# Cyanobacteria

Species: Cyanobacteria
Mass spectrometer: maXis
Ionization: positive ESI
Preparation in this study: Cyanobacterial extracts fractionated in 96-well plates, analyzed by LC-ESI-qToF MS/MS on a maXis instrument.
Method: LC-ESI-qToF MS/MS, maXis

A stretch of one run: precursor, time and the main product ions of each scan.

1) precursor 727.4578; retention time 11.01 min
m/z | Int.
----- | -----
252.8828 | 70
257.1430 | 82
325.2031 | 75
325.2785 | 78
358.3297 | 84
362.9217 | 98
385.1714 | 69
388.8501 | 87
582.2863 | 72
617.2349 | 88
657.3647 | 69
722.5204 | 75
723.5087 | 117
724.5077 | 81
725.3478 | 70
725.4548 | 75
725.5573 | 357
727.4564 | 999

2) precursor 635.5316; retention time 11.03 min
m/z | Int.
----- | -----
158.9656 | 45
175.0391 | 20
215.0916 | 20
226.9475 | 23
362.9314 | 53
430.9149 | 37
465.2037 | 20
503.2460 | 20
529.4711 | 31
569.3074 | 21
569.4561 | 208
570.3499 | 20
570.4553 | 105
571.4629 | 23
632.3945 | 26
632.4391 | 27
633.4456 | 39
635.5336 | 999

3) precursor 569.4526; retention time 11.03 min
m/z | Int.
----- | -----
142.9358 | 134
158.9644 | 100
226.2186 | 205
226.9507 | 144
254.2459 | 149
282.2718 | 94
294.9440 | 100
315.2954 | 94
362.9236 | 104
430.9103 | 163
432.9152 | 104
439.2366 | 96
522.5605 | 98
566.6132 | 165
567.2912 | 102
567.3799 | 128
567.4905 | 147
569.4525 | 999

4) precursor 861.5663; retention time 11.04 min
m/z | Int.
----- | -----
182.9011 | 95
269.1658 | 82
291.1570 | 102
372.1634 | 79
429.3777 | 82
438.5000 | 166
439.5040 | 151
440.5097 | 86
441.2944 | 352
442.2980 | 110
464.0025 | 105
494.5605 | 168
592.8136 | 89
815.5899 | 77
817.7512 | 81
859.5424 | 558
859.6873 | 96
861.5672 | 999

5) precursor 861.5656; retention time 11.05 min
m/z | Int.
----- | -----
243.9511 | 65
257.2648 | 62
329.2829 | 68
373.2048 | 75
419.2641 | 69
438.4947 | 77
439.5052 | 97
441.3027 | 112
476.5317 | 69
494.5574 | 63
495.5716 | 64
551.2927 | 77
703.6497 | 64
740.4246 | 65
787.6140 | 77
859.5391 | 323
859.6822 | 113
861.5657 | 999

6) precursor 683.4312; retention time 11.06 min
m/z | Int.
----- | -----
251.1658 | 64
297.2757 | 62
311.3112 | 64
341.0207 | 65
360.0201 | 57
410.2877 | 83
414.7690 | 71
419.3415 | 57
494.5710 | 94
594.2539 | 60
613.4346 | 64
614.3321 | 80
614.3666 | 60
615.3339 | 60
679.5651 | 71
681.4022 | 79
681.5134 | 93
683.4328 | 999

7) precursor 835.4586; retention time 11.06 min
m/z | Int.
----- | -----
159.9666 | 65
177.1123 | 45
199.1694 | 169
226.9526 | 137
227.1999 | 999
231.0865 | 42
255.2341 | 180
336.2755 | 42
430.9090 | 66
507.2019 | 52
566.8905 | 57
581.2457 | 46
616.8159 | 47
702.8751 | 60
767.5269 | 131
771.4784 | 52
833.6328 | 63
835.4614 | 354

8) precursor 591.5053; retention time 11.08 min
m/z | Int.
----- | -----
109.0995 | 75
110.1038 | 58
115.0555 | 62
135.0850 | 61
173.0777 | 92
177.1122 | 58
281.2960 | 59
363.2029 | 70
525.2832 | 190
526.2842 | 86
532.9976 | 58
548.4625 | 61
567.3378 | 61
573.4061 | 62
589.3980 | 69
589.4450 | 88
589.4907 | 87
591.5092 | 999

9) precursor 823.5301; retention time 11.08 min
m/z | Int.
----- | -----
115.0363 | 105
189.9169 | 107
214.9865 | 107
227.1973 | 160
271.0826 | 131
367.2956 | 120
380.2157 | 105
420.8955 | 109
495.5693 | 189
519.2961 | 251
520.3056 | 127
521.3088 | 160
532.4647 | 116
545.3259 | 209
592.5034 | 98
593.2594 | 107
821.5840 | 160
823.5316 | 999

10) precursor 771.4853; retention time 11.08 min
m/z | Int.
----- | -----
221.0873 | 101
226.9548 | 154
293.1992 | 79
354.3065 | 85
362.9286 | 185
430.9103 | 120
438.3944 | 96
438.5027 | 109
481.5409 | 78
494.5625 | 85
495.2828 | 78
497.3120 | 204
498.8956 | 92
515.2736 | 78
767.5342 | 138
768.5316 | 216
769.5449 | 113
771.4920 | 999

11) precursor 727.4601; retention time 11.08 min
m/z | Int.
----- | -----
107.0860 | 71
117.0926 | 76
147.1157 | 64
173.0801 | 75
202.0778 | 73
237.2265 | 64
290.3063 | 81
362.9336 | 75
466.8578 | 61
507.3126 | 67
524.8274 | 71
545.2435 | 139
657.3716 | 69
723.4965 | 79
723.5767 | 77
725.5522 | 100
725.6014 | 188
727.4597 | 999

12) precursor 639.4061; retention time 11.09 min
m/z | Int.
----- | -----
221.1169 | 63
232.0874 | 62
311.2994 | 62
314.2925 | 68
369.1746 | 74
513.2786 | 70
569.3042 | 118
569.4525 | 611
569.5775 | 64
570.4550 | 258
571.4515 | 90
591.2881 | 62
591.4366 | 65
636.4188 | 93
636.5389 | 133
636.5850 | 75
637.4423 | 73
639.4055 | 999

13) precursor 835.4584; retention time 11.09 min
m/z | Int.
----- | -----
109.0309 | 69
226.9512 | 243
227.2019 | 140
255.2358 | 64
283.2576 | 85
324.9595 | 58
430.9326 | 59
439.5035 | 87
443.3338 | 65
566.8948 | 159
670.4985 | 81
767.4639 | 83
771.4939 | 111
772.4763 | 75
832.4623 | 75
833.6342 | 101
833.7416 | 63
835.4634 | 999

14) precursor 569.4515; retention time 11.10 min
m/z | Int.
----- | -----
90.9792 | 139
158.9622 | 297
226.9491 | 557
227.9548 | 136
294.9506 | 131
301.0686 | 120
362.9257 | 303
364.9339 | 120
430.9095 | 134
458.9396 | 123
504.2144 | 123
510.5670 | 120
565.3997 | 126
566.4697 | 131
566.6216 | 248
567.2867 | 153
567.4286 | 128
569.4508 | 999

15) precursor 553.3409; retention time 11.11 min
m/z | Int.
----- | -----
199.1542 | 55
282.2745 | 44
306.0272 | 44
340.3638 | 43
364.1777 | 49
441.2128 | 119
467.1796 | 43
482.2664 | 45
497.2767 | 999
498.2812 | 450
499.2818 | 69
520.6039 | 44
550.6252 | 226
551.1700 | 46
551.3544 | 540
551.6307 | 120
551.8295 | 58
553.3469 | 86

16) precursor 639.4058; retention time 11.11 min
m/z | Int.
----- | -----
108.0808 | 63
120.9901 | 77
211.0907 | 70
250.9950 | 67
252.8746 | 58
435.7433 | 63
460.7962 | 61
493.3247 | 62
503.4103 | 71
511.0348 | 62
569.3126 | 99
569.4479 | 226
570.4564 | 132
571.4829 | 63
600.4059 | 65
636.4133 | 216
637.4195 | 81
639.4059 | 999

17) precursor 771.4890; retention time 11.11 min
m/z | Int.
----- | -----
158.9675 | 116
226.9482 | 446
305.1643 | 97
338.0984 | 104
430.9174 | 156
431.9080 | 97
431.9366 | 109
438.5019 | 98
495.2834 | 133
498.3085 | 97
498.8904 | 220
519.2969 | 191
566.8911 | 97
706.5739 | 112
767.4744 | 119
767.5960 | 102
769.4460 | 118
771.4870 | 999

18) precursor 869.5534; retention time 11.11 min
m/z | Int.
----- | -----
215.1087 | 59
226.9486 | 179
227.2011 | 65
292.1841 | 62
318.2349 | 60
319.1658 | 60
430.9152 | 67
438.5016 | 68
439.5073 | 97
494.5739 | 125
645.3009 | 60
713.4809 | 60
770.8454 | 59
801.5679 | 999
802.5756 | 669
803.5692 | 183
809.4520 | 64
867.4984 | 83

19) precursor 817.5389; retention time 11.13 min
m/z | Int.
----- | -----
209.0369 | 97
226.9484 | 144
331.0941 | 97
353.2688 | 172
494.5574 | 120
495.2991 | 135
580.3093 | 92
585.4844 | 92
747.5029 | 533
748.5018 | 248
749.5140 | 278
750.5208 | 251
751.4600 | 99
813.4628 | 128
814.4728 | 103
814.5292 | 151
815.5068 | 923
817.5439 | 999

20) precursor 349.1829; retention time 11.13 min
m/z | Int.
----- | -----
172.9596 | 41
186.0880 | 48
229.2096 | 45
229.2608 | 56
263.2361 | 40
307.1982 | 42
347.1425 | 49
347.1689 | 115
347.2012 | 51
347.2342 | 48
349.1833 | 999

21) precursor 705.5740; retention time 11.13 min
m/z | Int.
----- | -----
158.9643 | 70
166.0980 | 35
200.1160 | 38
226.9493 | 113
265.9717 | 66
269.2569 | 39
284.9055 | 37
362.9316 | 49
400.3285 | 39
430.9090 | 131
431.9166 | 50
551.3195 | 36
569.4585 | 57
591.8391 | 36
636.4298 | 35
640.3810 | 39
703.5537 | 54
705.5741 | 999

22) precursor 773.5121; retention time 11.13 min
m/z | Int.
----- | -----
109.0994 | 96
113.0934 | 107
122.0938 | 155
127.0359 | 100
158.9640 | 203
226.9492 | 439
294.9326 | 98
311.2563 | 140
393.2046 | 96
430.9095 | 203
469.9153 | 115
493.2673 | 98
495.2948 | 104
498.9115 | 291
519.2935 | 144
703.3779 | 98
771.4870 | 999
773.5178 | 972

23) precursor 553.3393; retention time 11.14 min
m/z | Int.
----- | -----
122.1003 | 80
186.0880 | 87
189.0892 | 90
232.1689 | 80
352.8914 | 90
425.2260 | 94
441.2224 | 109
469.1692 | 83
483.2888 | 87
497.2755 | 276
498.2989 | 102
516.2717 | 90
550.6302 | 380
551.3562 | 999
551.4540 | 83
551.5192 | 83
551.5835 | 131
551.6253 | 187

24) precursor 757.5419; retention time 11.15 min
m/z | Int.
----- | -----
227.2021 | 21
228.2027 | 12
558.3669 | 11
753.5866 | 6
754.5917 | 6
755.4560 | 14
757.5457 | 999

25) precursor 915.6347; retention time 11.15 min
m/z | Int.
----- | -----
88.8675 | 67
438.5056 | 99
447.2189 | 75
494.5656 | 792
495.5719 | 373
496.2921 | 78
496.5677 | 148
540.2734 | 67
658.4124 | 75
660.3544 | 82
747.5034 | 103
749.5161 | 98
751.5521 | 71
804.5446 | 67
911.6965 | 96
913.5950 | 75
913.6925 | 87
915.6392 | 999

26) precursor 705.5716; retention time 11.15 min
m/z | Int.
----- | -----
158.9621 | 198
223.1074 | 127
226.9516 | 284
295.1828 | 86
311.2411 | 86
362.9269 | 156
363.9887 | 110
430.9098 | 194
498.9185 | 106
504.9623 | 86
506.3989 | 96
565.7466 | 88
566.8845 | 146
636.4176 | 127
701.3974 | 146
702.5914 | 108
703.4546 | 160
705.5745 | 999

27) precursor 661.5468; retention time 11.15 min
m/z | Int.
----- | -----
109.1038 | 36
152.0374 | 41
184.8795 | 36
243.2368 | 45
258.9115 | 39
294.9401 | 37
320.8684 | 38
336.1186 | 40
362.9301 | 46
461.0494 | 35
491.9609 | 35
593.3326 | 37
594.8947 | 36
628.4118 | 41
657.3638 | 37
658.3693 | 88
659.3898 | 56
661.5485 | 999

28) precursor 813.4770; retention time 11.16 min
m/z | Int.
----- | -----
199.1727 | 191
226.9538 | 222
230.9883 | 335
248.9995 | 213
277.2154 | 219
351.2511 | 999
352.2538 | 448
353.2603 | 407
494.5633 | 441
495.2986 | 272
747.5058 | 823
748.5076 | 877
749.5104 | 592
750.5324 | 204
810.4495 | 197
810.5498 | 229
811.4530 | 288
813.4830 | 752

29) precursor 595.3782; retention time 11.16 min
m/z | Int.
----- | -----
164.9212 | 103
188.0648 | 76
201.1087 | 71
216.1672 | 77
362.9281 | 129
369.3470 | 68
388.8590 | 71
393.2134 | 68
457.8414 | 70
497.2817 | 107
521.2366 | 70
525.2870 | 193
526.2879 | 123
527.3049 | 131
534.5707 | 77
593.3615 | 70
593.5477 | 73
595.3820 | 999

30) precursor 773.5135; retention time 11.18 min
m/z | Int.
----- | -----
158.9633 | 45
226.9526 | 120
242.2104 | 40
353.2586 | 42
378.8124 | 49
430.9149 | 169
439.5039 | 44
470.9437 | 45
498.9076 | 61
557.4597 | 46
616.9594 | 41
636.4315 | 107
641.4910 | 41
653.4171 | 46
702.8845 | 39
769.5566 | 44
771.4858 | 447
773.5173 | 999

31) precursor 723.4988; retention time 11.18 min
m/z | Int.
----- | -----
219.2064 | 67
226.9468 | 60
243.9388 | 67
278.2768 | 58
339.2273 | 62
362.9187 | 66
495.5696 | 63
657.3497 | 75
686.4221 | 68
686.9562 | 57
705.4615 | 58
718.8063 | 61
719.8230 | 82
720.4865 | 58
720.8148 | 66
721.5027 | 126
721.5680 | 88
723.4998 | 999

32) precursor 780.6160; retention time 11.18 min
m/z | Int.
----- | -----
135.1175 | 93
226.9516 | 183
227.2017 | 446
228.2075 | 170
313.2759 | 210
314.2776 | 228
315.2694 | 95
371.1679 | 86
394.9280 | 102
437.3577 | 97
494.5628 | 161
495.5548 | 93
613.3494 | 97
628.8509 | 80
707.7950 | 93
776.5365 | 115
777.5639 | 93
780.6201 | 999

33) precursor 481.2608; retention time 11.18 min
m/z | Int.
----- | -----
116.1062 | 54
158.9638 | 54
183.0924 | 45
265.9626 | 64
288.2416 | 42
312.1898 | 47
329.2830 | 52
350.3358 | 57
407.1999 | 53
419.2438 | 42
435.2209 | 43
439.8837 | 53
441.2978 | 176
442.3040 | 86
469.3772 | 69
478.3322 | 46
481.2626 | 999

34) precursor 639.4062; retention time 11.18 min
m/z | Int.
----- | -----
105.0672 | 52
107.0719 | 55
242.9358 | 58
250.2614 | 59
308.2968 | 101
314.2680 | 55
317.2352 | 49
325.2756 | 54
430.9058 | 52
436.9458 | 54
538.5815 | 50
553.3228 | 49
569.3185 | 104
570.3148 | 65
598.4241 | 50
636.5077 | 66
637.4318 | 94
639.4115 | 999

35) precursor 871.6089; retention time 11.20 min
m/z | Int.
----- | -----
202.9842 | 29
226.9547 | 29
329.2720 | 28
362.9603 | 25
421.2796 | 26
430.9099 | 74
438.4979 | 47
441.2911 | 34
497.3104 | 71
498.3141 | 67
566.8961 | 25
702.8842 | 26
735.4963 | 29
735.5347 | 25
803.5174 | 104
804.5356 | 61
867.6649 | 28
871.6143 | 999

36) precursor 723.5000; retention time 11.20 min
m/z | Int.
----- | -----
109.1058 | 71
129.9849 | 71
135.1197 | 65
177.1214 | 64
199.1639 | 77
215.0916 | 57
227.9552 | 69
447.9058 | 61
467.2537 | 90
527.3703 | 69
581.7400 | 60
583.8733 | 92
657.3640 | 94
658.3916 | 59
719.8273 | 82
721.4202 | 78
721.5535 | 64
723.5028 | 999

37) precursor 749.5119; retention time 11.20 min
m/z | Int.
----- | -----
139.0672 | 23
199.1680 | 144
200.1718 | 24
226.9504 | 52
227.2009 | 999
228.2024 | 86
255.2307 | 254
256.2377 | 28
283.2590 | 64
494.5554 | 26
736.2278 | 24
745.4161 | 29
746.4221 | 29
746.8474 | 85
747.4418 | 29
747.5038 | 199
747.8540 | 86
749.5173 | 503

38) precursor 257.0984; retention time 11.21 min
m/z | Int.
----- | -----
168.9887 | 60
187.0643 | 72
187.0997 | 65
200.1952 | 49
210.2187 | 50
255.1558 | 61
257.1008 | 999

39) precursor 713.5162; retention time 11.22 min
m/z | Int.
----- | -----
132.9654 | 12
158.9672 | 11
226.9498 | 16
289.0499 | 10
308.2813 | 11
375.1376 | 10
473.3310 | 10
476.4581 | 12
648.4242 | 19
649.4246 | 11
671.4015 | 14
709.5913 | 10
710.4554 | 10
710.5579 | 14
711.3712 | 17
711.4337 | 72
711.5233 | 10
713.5175 | 999

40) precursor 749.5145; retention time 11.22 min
m/z | Int.
----- | -----
135.0088 | 79
158.9689 | 67
171.1391 | 155
199.1704 | 100
227.2006 | 383
239.9731 | 75
247.2043 | 134
255.2334 | 154
281.2430 | 87
283.2637 | 200
385.2622 | 83
405.9199 | 82
419.7453 | 79
745.8320 | 75
746.8412 | 309
747.5040 | 489
747.8489 | 209
749.5181 | 999

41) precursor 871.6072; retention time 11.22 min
m/z | Int.
----- | -----
158.9648 | 103
226.9498 | 202
257.0957 | 103
309.2780 | 86
438.4951 | 140
440.5394 | 86
441.2945 | 103
443.0284 | 103
455.3175 | 171
462.8633 | 112
495.5654 | 140
498.9037 | 97
566.8942 | 122
800.5331 | 99
803.5380 | 153
804.5356 | 99
869.5699 | 119
871.6142 | 999

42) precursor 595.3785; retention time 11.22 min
m/z | Int.
----- | -----
158.9646 | 135
200.0996 | 77
226.9492 | 122
230.1150 | 93
252.8733 | 122
268.3015 | 101
320.2378 | 87
362.9282 | 125
482.5333 | 94
492.5632 | 134
525.2896 | 161
526.2786 | 122
527.3021 | 84
556.2528 | 93
576.6536 | 89
593.4338 | 113
593.5316 | 81
595.3810 | 999

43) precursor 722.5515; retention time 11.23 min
m/z | Int.
----- | -----
169.0820 | 91
199.1632 | 89
200.9536 | 104
242.2879 | 112
243.9482 | 95
247.2144 | 208
394.4537 | 99
396.2542 | 93
399.2749 | 95
401.2858 | 102
553.3276 | 117
555.2488 | 108
657.3601 | 99
718.8135 | 298
719.8207 | 337
720.5118 | 143
720.8297 | 128
722.5529 | 999

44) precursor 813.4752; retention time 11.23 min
m/z | Int.
----- | -----
200.9536 | 148
230.9974 | 151
264.1288 | 154
272.1030 | 154
351.2495 | 399
362.9302 | 248
438.5199 | 173
498.9141 | 223
747.5069 | 232
748.5103 | 198
749.5172 | 452
750.5220 | 261
809.4559 | 204
809.5175 | 154
810.5479 | 223
811.4374 | 176
811.5820 | 254
813.4868 | 999

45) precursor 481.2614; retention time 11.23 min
m/z | Int.
----- | -----
147.9959 | 72
149.0250 | 74
174.9471 | 84
226.9588 | 64
254.2825 | 72
256.2571 | 67
401.0107 | 64
435.2253 | 71
441.3000 | 345
463.7072 | 82
468.9721 | 72
474.2841 | 96
478.1713 | 103
478.2366 | 72
478.2879 | 67
478.3516 | 84
479.1510 | 72
481.2645 | 999

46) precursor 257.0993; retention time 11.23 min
m/z | Int.
----- | -----
107.0842 | 80
181.0836 | 92
219.1034 | 83
255.0877 | 69
255.1273 | 67
255.1623 | 66
257.1004 | 999

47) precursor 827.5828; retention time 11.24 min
m/z | Int.
----- | -----
126.0621 | 21
267.0443 | 22
310.2868 | 28
321.1142 | 23
362.9298 | 41
379.2034 | 21
456.8535 | 25
494.1525 | 21
558.8604 | 22
620.4391 | 26
627.3241 | 21
757.5363 | 59
759.5575 | 23
764.5680 | 27
824.6865 | 29
825.5404 | 27
825.6097 | 32
827.5840 | 999

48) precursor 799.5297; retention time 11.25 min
m/z | Int.
----- | -----
150.8543 | 80
201.1706 | 75
203.0494 | 97
226.9511 | 251
263.2360 | 72
311.2619 | 71
335.2578 | 129
497.3161 | 136
512.9495 | 82
519.2914 | 140
521.3063 | 227
531.1108 | 76
634.8759 | 98
666.8445 | 72
749.9645 | 73
796.5403 | 76
796.6126 | 82
799.5289 | 999

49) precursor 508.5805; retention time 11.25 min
m/z | Int.
----- | -----
133.0869 | 89
156.1358 | 98
188.0646 | 79
217.1044 | 91
238.2512 | 89
246.0382 | 82
304.9701 | 82
306.9026 | 87
346.7906 | 82
371.2310 | 91
402.3785 | 103
437.2378 | 101
452.5163 | 93
469.3236 | 101
478.8238 | 77
505.3465 | 110
506.5692 | 105
508.5817 | 999

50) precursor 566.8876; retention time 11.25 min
m/z | Int.
----- | -----
120.0878 | 91
122.1005 | 97
158.9644 | 155
177.1148 | 104
226.9523 | 340
265.9601 | 99
287.1370 | 999
288.1421 | 247
294.9375 | 196
335.3489 | 95
362.9316 | 402
430.9089 | 282
487.4593 | 93
529.3121 | 91
547.3392 | 95
564.6058 | 110
565.2192 | 139
565.3471 | 218

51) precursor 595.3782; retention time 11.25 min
m/z | Int.
----- | -----
188.1001 | 95
200.1106 | 80
226.9494 | 138
236.2384 | 76
282.3150 | 103
327.1625 | 74
372.2402 | 101
383.2487 | 72
463.2268 | 90
525.2842 | 230
529.3235 | 74
544.7463 | 76
551.4050 | 84
557.7553 | 100
560.2115 | 79
592.5034 | 109
592.6391 | 93
595.3796 | 999

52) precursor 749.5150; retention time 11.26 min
m/z | Int.
----- | -----
108.0873 | 9
125.9370 | 8
227.2009 | 13
283.2599 | 15
329.2139 | 8
401.2772 | 10
430.9230 | 8
493.2781 | 11
495.2903 | 9
684.4537 | 9
745.4149 | 13
745.4564 | 12
745.8443 | 21
746.5809 | 10
746.8467 | 39
747.5007 | 74
747.8484 | 40
749.5178 | 999

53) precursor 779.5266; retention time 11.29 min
m/z | Int.
----- | -----
68.8977 | 55
171.1329 | 80
185.0452 | 54
190.9990 | 55
243.0802 | 65
364.3871 | 57
420.2872 | 68
430.9039 | 99
494.5561 | 120
495.2928 | 292
496.2963 | 113
644.9023 | 78
775.6446 | 60
775.8795 | 76
776.8799 | 107
777.3901 | 70
777.5812 | 92
779.5275 | 999

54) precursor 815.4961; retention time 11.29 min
m/z | Int.
----- | -----
226.9527 | 74
297.1828 | 66
351.2469 | 70
493.2822 | 97
495.2936 | 154
496.2946 | 75
533.2698 | 67
744.4749 | 60
747.5034 | 999
748.5060 | 429
748.5819 | 59
749.5139 | 520
750.5232 | 163
751.5125 | 119
769.4987 | 68
811.7574 | 68
812.4796 | 56
813.4959 | 77

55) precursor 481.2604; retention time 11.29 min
m/z | Int.
----- | -----
110.1059 | 54
123.1142 | 43
205.1220 | 48
225.2347 | 59
243.2986 | 45
274.1749 | 45
282.3250 | 45
284.3048 | 69
297.8213 | 44
331.1850 | 47
344.2674 | 44
349.1852 | 59
438.4709 | 57
441.2892 | 134
442.3004 | 53
479.1953 | 46
479.3998 | 53
481.2610 | 999

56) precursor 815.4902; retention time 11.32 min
m/z | Int.
----- | -----
281.0610 | 23
493.2768 | 42
494.2731 | 22
495.2925 | 118
496.2942 | 45
497.2928 | 25
591.2631 | 22
747.5019 | 999
748.5041 | 349
749.5164 | 235
750.5188 | 51
769.4703 | 22
769.4921 | 27
770.4804 | 25
772.5106 | 20
811.4623 | 21
813.4820 | 23

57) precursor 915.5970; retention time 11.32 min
m/z | Int.
----- | -----
333.8925 | 100
385.2305 | 75
494.5634 | 643
495.5680 | 215
496.5715 | 112
499.4090 | 81
515.3176 | 155
516.3158 | 75
523.5993 | 92
657.3453 | 92
658.3363 | 115
659.3576 | 80
747.4963 | 313
748.5106 | 212
749.5116 | 110
776.5963 | 83
913.5864 | 644
915.5983 | 999

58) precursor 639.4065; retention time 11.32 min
m/z | Int.
----- | -----
129.9904 | 67
173.1064 | 56
204.0659 | 52
219.1178 | 54
226.9496 | 52
364.9192 | 51
375.1641 | 51
442.2950 | 56
549.6578 | 57
554.3245 | 58
569.3138 | 74
570.3215 | 87
575.3679 | 52
636.4296 | 92
636.9062 | 58
637.4050 | 112
637.5729 | 75
639.4059 | 999

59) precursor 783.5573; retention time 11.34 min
m/z | Int.
----- | -----
172.1442 | 25
297.2517 | 36
310.1255 | 30
320.2483 | 30
328.3842 | 25
337.0971 | 25
413.3394 | 32
562.7397 | 26
576.5291 | 32
614.4998 | 28
648.3789 | 27
698.5695 | 26
717.3898 | 26
740.7983 | 29
779.5243 | 37
781.5238 | 84
781.9622 | 26
783.5598 | 999

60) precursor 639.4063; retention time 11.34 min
m/z | Int.
----- | -----
116.0826 | 56
190.1255 | 58
214.0800 | 72
232.9768 | 65
244.1315 | 60
273.0887 | 59
283.2691 | 58
364.8967 | 67
514.2894 | 65
529.8780 | 65
569.3104 | 96
570.3761 | 63
617.4042 | 64
618.4333 | 60
636.3444 | 72
636.4128 | 78
637.4276 | 97
639.4089 | 999

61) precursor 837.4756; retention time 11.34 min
m/z | Int.
----- | -----
157.1248 | 63
226.9518 | 87
291.1956 | 58
430.9202 | 91
507.2045 | 76
538.2408 | 65
579.3999 | 57
634.8842 | 60
635.8876 | 63
702.8692 | 80
765.5656 | 94
771.4810 | 63
772.4902 | 68
773.5189 | 270
774.5272 | 91
795.4999 | 52
835.4640 | 214
837.4794 | 999

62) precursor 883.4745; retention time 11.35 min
m/z | Int.
----- | -----
112.1179 | 48
333.2567 | 51
493.2756 | 72
495.2920 | 154
507.2904 | 45
530.5884 | 46
747.5004 | 999
747.7319 | 47
748.5073 | 420
748.5866 | 60
749.5137 | 233
750.5140 | 79
811.4538 | 61
811.5598 | 46
816.5155 | 52
839.4815 | 51
880.6481 | 53
881.6188 | 53

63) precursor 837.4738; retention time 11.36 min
m/z | Int.
----- | -----
226.9525 | 62
340.1995 | 33
461.2932 | 33
495.5609 | 33
507.1981 | 67
583.2427 | 38
634.4075 | 33
636.4177 | 38
702.8637 | 52
762.5096 | 43
765.5650 | 44
770.8660 | 46
771.4744 | 71
773.5208 | 212
774.5135 | 48
835.4617 | 94
835.6539 | 37
837.4768 | 999

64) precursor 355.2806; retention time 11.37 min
m/z | Int.
----- | -----
103.9421 | 52
167.1131 | 53
173.0726 | 57
178.1814 | 70
196.1078 | 57
197.1320 | 76
205.0710 | 52
285.1818 | 65
305.7390 | 68
340.2288 | 50
349.7885 | 50
353.1765 | 60
353.2108 | 70
353.2702 | 42
355.2800 | 999

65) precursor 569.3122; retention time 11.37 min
m/z | Int.
----- | -----
158.9653 | 269
201.0438 | 91
216.1556 | 95
226.9530 | 489
227.2017 | 117
255.9896 | 95
270.3298 | 113
282.3150 | 178
362.9264 | 336
430.9144 | 142
522.5572 | 129
523.5668 | 93
523.6067 | 103
566.3550 | 97
566.5565 | 166
566.7981 | 95
567.6357 | 220
569.3137 | 999

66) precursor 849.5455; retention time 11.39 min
m/z | Int.
----- | -----
115.0386 | 61
119.0890 | 61
226.9458 | 83
283.1755 | 66
325.1681 | 62
432.2492 | 61
461.2804 | 69
463.1160 | 68
518.2557 | 66
545.3076 | 400
546.3147 | 254
547.3265 | 88
548.2970 | 62
549.8173 | 66
595.2979 | 59
845.6019 | 79
846.6073 | 98
849.5518 | 999

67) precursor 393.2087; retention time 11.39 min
m/z | Int.
----- | -----
158.9611 | 100
226.9537 | 50
245.1059 | 40
260.0048 | 35
326.8786 | 41
359.2051 | 45
364.8665 | 48
391.1404 | 39
391.1818 | 27
393.2087 | 999

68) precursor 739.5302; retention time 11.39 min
m/z | Int.
----- | -----
145.0903 | 41
197.9797 | 49
226.9478 | 59
262.2528 | 93
289.0939 | 42
469.9185 | 71
473.2343 | 41
508.5736 | 48
559.2709 | 104
562.5209 | 58
563.5524 | 41
619.2939 | 221
620.3013 | 64
725.5732 | 57
737.4434 | 50
737.5054 | 55
737.5857 | 46
739.5321 | 999

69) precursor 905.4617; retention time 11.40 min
m/z | Int.
----- | -----
158.9704 | 110
226.9488 | 180
362.9275 | 88
431.9224 | 82
494.5617 | 120
515.2471 | 90
566.8967 | 81
581.2391 | 75
583.2968 | 85
770.8348 | 70
774.5166 | 86
835.4576 | 109
836.4634 | 71
837.4786 | 999
838.4782 | 245
839.4856 | 212
903.5611 | 388
905.4631 | 384

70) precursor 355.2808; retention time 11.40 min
m/z | Int.
----- | -----
184.0768 | 61
191.2360 | 54
205.0682 | 54
221.0314 | 57
226.9648 | 66
292.2495 | 78
315.1932 | 57
353.1054 | 67
353.1541 | 52
353.2275 | 79
353.2744 | 51
355.2829 | 999

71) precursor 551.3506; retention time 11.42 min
m/z | Int.
----- | -----
113.0155 | 86
238.2223 | 86
256.2988 | 99
287.1449 | 165
308.2956 | 112
418.4012 | 95
425.2157 | 94
465.5227 | 151
481.2589 | 274
482.2667 | 130
485.3008 | 129
497.2864 | 88
503.2595 | 90
515.3334 | 86
548.3367 | 162
549.2978 | 134
549.5815 | 108
551.3566 | 999

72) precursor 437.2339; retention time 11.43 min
m/z | Int.
----- | -----
129.9887 | 44
144.1044 | 42
145.0976 | 47
165.0844 | 38
173.0833 | 61
186.2245 | 37
253.8799 | 49
265.9597 | 42
301.1976 | 38
320.8617 | 38
365.1635 | 51
377.1801 | 48
405.2069 | 45
434.2892 | 109
435.1997 | 39
435.2823 | 32
435.3491 | 45
437.2360 | 999

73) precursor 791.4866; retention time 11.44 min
m/z | Int.
----- | -----
108.8733 | 48
313.2752 | 46
445.2268 | 75
453.2924 | 52
469.2738 | 127
494.5541 | 44
495.2929 | 322
496.2937 | 128
522.5917 | 53
535.2987 | 47
586.4742 | 41
615.5226 | 41
723.5029 | 999
724.5070 | 499
725.5135 | 100
727.4528 | 77
788.4861 | 46
789.4775 | 66

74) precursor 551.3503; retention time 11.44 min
m/z | Int.
----- | -----
66.9526 | 156
108.0814 | 106
110.0268 | 118
142.9409 | 120
211.2187 | 138
243.2402 | 104
284.2955 | 104
287.1517 | 99
308.3026 | 115
465.2519 | 106
481.2633 | 289
492.5560 | 170
503.2560 | 174
517.5270 | 102
548.5840 | 267
549.3445 | 131
549.5182 | 131
551.3528 | 999
